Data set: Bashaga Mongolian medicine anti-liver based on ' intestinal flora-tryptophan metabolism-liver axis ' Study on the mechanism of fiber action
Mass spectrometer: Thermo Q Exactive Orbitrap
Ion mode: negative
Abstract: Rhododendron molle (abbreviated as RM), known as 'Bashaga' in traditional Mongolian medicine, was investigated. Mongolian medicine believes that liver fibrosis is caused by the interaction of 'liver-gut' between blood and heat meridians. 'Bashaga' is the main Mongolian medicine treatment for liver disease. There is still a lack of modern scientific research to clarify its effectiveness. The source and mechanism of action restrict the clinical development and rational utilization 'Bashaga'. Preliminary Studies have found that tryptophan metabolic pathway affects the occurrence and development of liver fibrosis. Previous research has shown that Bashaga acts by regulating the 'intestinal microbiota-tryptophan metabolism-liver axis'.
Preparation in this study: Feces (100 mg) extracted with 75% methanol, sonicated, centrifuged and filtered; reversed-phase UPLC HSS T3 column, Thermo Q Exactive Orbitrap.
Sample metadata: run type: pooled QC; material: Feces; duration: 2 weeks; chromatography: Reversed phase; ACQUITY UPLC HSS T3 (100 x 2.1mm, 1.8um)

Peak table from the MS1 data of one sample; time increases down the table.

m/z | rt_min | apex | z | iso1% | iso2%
610.3377 | 8.28 | 2.0e5 | 1 | 40 | -
625.4680 | 8.28 | 1.9e5 | 1 | 44 | -
401.2695 | 8.28 | 1.9e5 | - | - | -
552.3671 | 8.28 | 1.1e5 | 1 | 36 | -
297.8270 | 8.28 | 1.0e5 | - | - | -
499.2671 | 8.28 | 6.6e4 | - | - | -
627.3279 | 8.28 | 6.6e4 | - | - | -
299.8240 | 8.28 | 3.7e4 | - | - | -
586.3140 | 8.28 | 3.7e4 | - | - | -
513.3211 | 8.28 | 3.7e4 | - | - | -
355.8492 | 8.28 | 3.7e4 | - | - | -
125.8977 | 8.28 | 3.5e4 | - | - | -
306.8683 | 8.28 | 2.7e4 | - | - | -
507.3169 | 8.32 | 5.4e5 | 1 | 32 | -
521.2938 | 8.32 | 1.3e5 | 1 | 25 | -
225.8968 | 8.32 | 8.8e4 | - | - | -
445.3322 | 8.32 | 6.8e4 | - | - | -
252.9160 | 8.32 | 6.7e4 | - | - | -
494.7892 | 8.32 | 5.3e4 | - | - | -
631.3094 | 8.32 | 4.3e4 | - | - | -
493.3532 | 8.32 | 4.0e4 | - | - | -
476.3139 | 8.32 | 3.9e4 | - | - | -
265.1478 | 8.32 | 3.7e4 | - | - | -
229.8738 | 8.32 | 3.3e4 | - | - | -
461.3117 | 8.32 | 3.2e4 | - | - | -
243.1962 | 8.36 | 2.9e5 | - | - | -
207.8360 | 8.36 | 1.3e5 | - | - | -
215.8679 | 8.36 | 1.0e5 | - | - | -
125.8719 | 8.36 | 9.3e4 | - | - | -
127.8690 | 8.36 | 9.1e4 | - | - | -
232.8583 | 8.36 | 6.3e4 | - | - | -
217.8650 | 8.36 | 6.1e4 | - | - | -
221.8418 | 8.36 | 5.6e4 | - | - | -
363.2210 | 8.36 | 5.0e4 | - | - | -
194.9235 | 8.36 | 4.8e4 | - | - | -
209.8331 | 8.36 | 3.6e4 | - | - | -
145.9297 | 8.36 | 3.6e4 | - | - | -
163.8458 | 8.36 | 3.5e4 | - | - | -
269.9064 | 8.36 | 3.4e4 | - | - | -
261.8508 | 8.36 | 2.9e4 | - | - | -
205.8389 | 8.39 | 1.4e5 | - | - | -
525.3200 | 8.39 | 1.1e5 | - | - | -
229.9155 | 8.39 | 6.3e4 | - | - | -
601.2986 | 8.39 | 6.2e4 | - | - | -
325.1841 | 8.39 | 5.6e4 | - | - | -
524.3074 | 8.39 | 5.2e4 | - | - | -
517.0568 | 8.39 | 4.4e4 | - | - | -
348.8589 | 8.39 | 4.2e4 | - | - | -
505.3012 | 8.39 | 4.1e4 | - | - | -
431.2800 | 8.39 | 3.3e4 | - | - | -
656.7138 | 8.39 | 2.9e4 | - | - | -
185.9103 | 8.39 | 2.7e4 | - | - | -
326.8464 | 8.39 | 2.6e4 | - | - | -
197.9015 | 8.39 | 2.6e4 | - | - | -
309.8563 | 8.39 | 2.5e4 | - | - | -
157.9302 | 8.39 | 2.2e4 | - | - | -
349.2746 | 8.43 | 4.7e5 | - | - | -
595.2885 | 8.43 | 3.8e5 | 1 | 28 | -
295.2277 | 8.43 | 3.4e5 | - | - | -
545.3326 | 8.43 | 2.1e5 | - | - | -
450.2683 | 8.43 | 2.0e5 | - | - | -
441.1580 | 8.43 | 1.4e5 | - | - | -
674.3360 | 8.43 | 1.4e5 | 1 | 33 | -
456.0693 | 8.43 | 1.1e5 | - | - | -
383.2802 | 8.43 | 9.0e4 | - | - | -
458.0662 | 8.43 | 8.7e4 | - | - | -
242.8871 | 8.43 | 7.6e4 | - | - | -
598.2989 | 8.43 | 4.7e4 | - | - | -
259.8774 | 8.43 | 4.4e4 | - | - | -
305.1758 | 8.43 | 4.3e4 | - | - | -
234.8554 | 8.43 | 4.3e4 | - | - | -
489.3581 | 8.43 | 4.1e4 | - | - | -
244.8842 | 8.43 | 2.9e4 | - | - | -
139.8716 | 8.43 | 2.7e4 | - | - | -
477.1944 | 8.47 | 3.0e5 | - | - | -
129.0181 | 8.47 | 2.8e4 | - | - | -
231.9431 | 8.47 | 2.6e4 | - | - | -
554.3177 | 8.50 | 2.8e5 | 1 | 26 | -
450.2988 | 8.50 | 2.5e5 | 1 | 34 | -
433.2958 | 8.50 | 1.6e5 | - | - | -
527.3028 | 8.50 | 1.4e5 | 1 | 32 | -
491.3223 | 8.50 | 8.6e4 | - | - | -
465.7863 | 8.50 | 4.4e4 | - | - | -
343.2307 | 8.50 | 4.3e4 | - | - | -
591.2466 | 8.50 | 4.2e4 | - | - | -
472.3511 | 8.50 | 2.9e4 | - | - | -
529.3194 | 8.50 | 2.6e4 | - | - | -
481.2582 | 8.50 | 2.5e4 | - | - | -
339.2538 | 8.54 | 5.4e5 | 1 | 24 | -
265.1808 | 8.54 | 2.9e5 | - | - | -
431.3164 | 8.54 | 2.7e5 | 1 | 29 | -
533.2575 | 8.54 | 1.4e5 | 1 | 28 | -
505.3532 | 8.54 | 5.8e4 | - | - | -
331.2311 | 8.54 | 5.8e4 | - | - | -
387.2538 | 8.54 | 5.4e4 | - | - | -
467.2405 | 8.54 | 5.3e4 | - | - | -
407.2802 | 8.54 | 4.4e4 | - | - | -
627.4816 | 8.54 | 4.0e4 | - | - | -
228.9042 | 8.54 | 3.4e4 | - | - | -
966.5773 | 8.54 | 3.0e4 | - | - | -
